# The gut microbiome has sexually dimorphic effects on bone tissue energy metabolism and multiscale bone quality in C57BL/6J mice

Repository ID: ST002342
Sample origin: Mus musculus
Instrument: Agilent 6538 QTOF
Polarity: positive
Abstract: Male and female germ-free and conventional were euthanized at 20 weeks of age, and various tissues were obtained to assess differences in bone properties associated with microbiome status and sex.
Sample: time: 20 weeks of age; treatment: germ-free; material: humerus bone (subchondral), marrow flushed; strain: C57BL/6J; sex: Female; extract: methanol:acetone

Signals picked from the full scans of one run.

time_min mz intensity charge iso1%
3.07 363.155 2.8e4 - -
3.07 357.143 1.1e4 - -
3.07 542.335 6.6e3 - -
3.09 160.127 7.6e3 - -
3.11 476.299 2.7e4 - -
3.11 520.315 7.5e3 - -
3.11 528.302 7.4e3 - -
3.14 481.253 3.1e5 1 23
3.14 497.230 2.5e5 1 22
3.14 504.328 1.6e4 - -
3.14 549.241 8.8e3 - -
3.14 104.222 7.5e3 - -
3.16 205.063 7.2e3 - -
3.16 104.236 6.8e3 - -
3.23 108.077 3.3e4 - -
3.23 200.950 9.3e3 - -
3.29 407.182 3.2e4 1 20
3.29 423.154 1.0e4 - -
3.29 582.302 9.0e3 - -
3.32 550.318 6.8e3 - -
3.34 520.323 1.6e4 - -
3.34 593.272 1.0e4 - -
3.34 542.327 9.3e3 2 50
3.36 541.259 1.8e5 - -
3.36 543.259 2.2e4 - -
3.38 525.285 2.3e5 - -
3.38 526.282 5.8e4 1 22
3.38 548.353 1.4e4 - -
3.41 362.924 8.6e3 - -
3.41 545.320 7.1e3 - -
3.48 446.879 7.5e3 - -
3.48 624.846 6.7e3 - -
3.50 430.908 9.2e3 - -
3.50 608.866 6.5e3 - -
3.52 242.922 3.1e4 - -
3.52 451.212 2.3e4 - -
3.52 566.880 7.0e3 - -
3.54 467.182 1.1e4 - -
3.54 556.856 6.6e3 - -
3.57 585.285 1.2e5 1 31
3.57 106.948 1.0e4 - -
3.57 572.325 8.2e3 2 103
3.57 378.897 6.8e3 - -
3.59 585.277 1.3e5 1 29
3.59 564.349 1.3e4 - -
3.59 637.295 9.8e3 - -
3.61 569.309 1.6e5 1 27
3.61 574.315 2.3e4 2 61
3.61 566.325 2.2e4 2 66
3.61 592.383 1.4e4 - -
3.63 588.841 9.5e3 - -
3.63 420.882 8.1e3 - -
3.63 365.100 7.8e3 - -
3.63 586.354 6.6e3 - -
3.66 495.231 6.9e3 - -
3.68 216.918 2.6e4 - -
3.68 162.145 1.1e4 - -
3.68 218.915 9.3e3 - -
3.68 122.160 7.2e3 - -
3.73 234.891 8.6e3 - -
3.73 106.112 6.9e3 - -
3.73 107.070 6.6e3 - -
3.75 232.891 2.0e4 - -
3.75 104.236 8.9e3 - -
3.75 104.268 7.5e3 - -
3.77 206.170 1.1e5 1 11
3.77 228.155 9.6e3 - -
3.77 104.293 6.6e3 - -
3.79 266.068 1.6e4 - -
3.79 588.343 1.5e4 - -
3.82 250.196 8.7e4 1 13
3.82 272.178 2.8e4 - -
3.82 596.325 1.9e4 2 55
3.82 282.043 1.2e4 - -
3.82 604.318 7.4e3 2 92
3.84 613.337 8.2e4 1 31
3.84 112.895 4.7e4 - -
3.86 629.305 1.0e5 1 30
3.86 114.891 2.3e4 - -
3.88 636.409 8.4e3 - -
3.95 248.866 9.0e3 - -
3.98 316.206 2.2e4 - -
3.98 610.352 8.9e3 2 62
4.00 618.343 1.6e4 2 69
4.00 176.035 1.6e4 - -
4.00 626.829 9.6e3 - -
4.04 150.123 2.9e4 - -
4.09 169.983 3.9e4 - -
4.09 340.176 9.8e3 - -
4.11 673.330 9.5e4 1 31
4.11 657.363 3.7e4 1 34
4.11 185.958 3.0e4 - -
4.11 201.928 2.4e4 - -
4.11 121.086 1.2e4 - -
4.11 321.928 9.8e3 - -
4.11 305.957 7.7e3 - -
4.13 122.095 3.7e5 - -
4.13 112.046 2.1e4 - -
4.13 680.433 1.1e4 - -
4.16 102.127 2.9e5 1 8
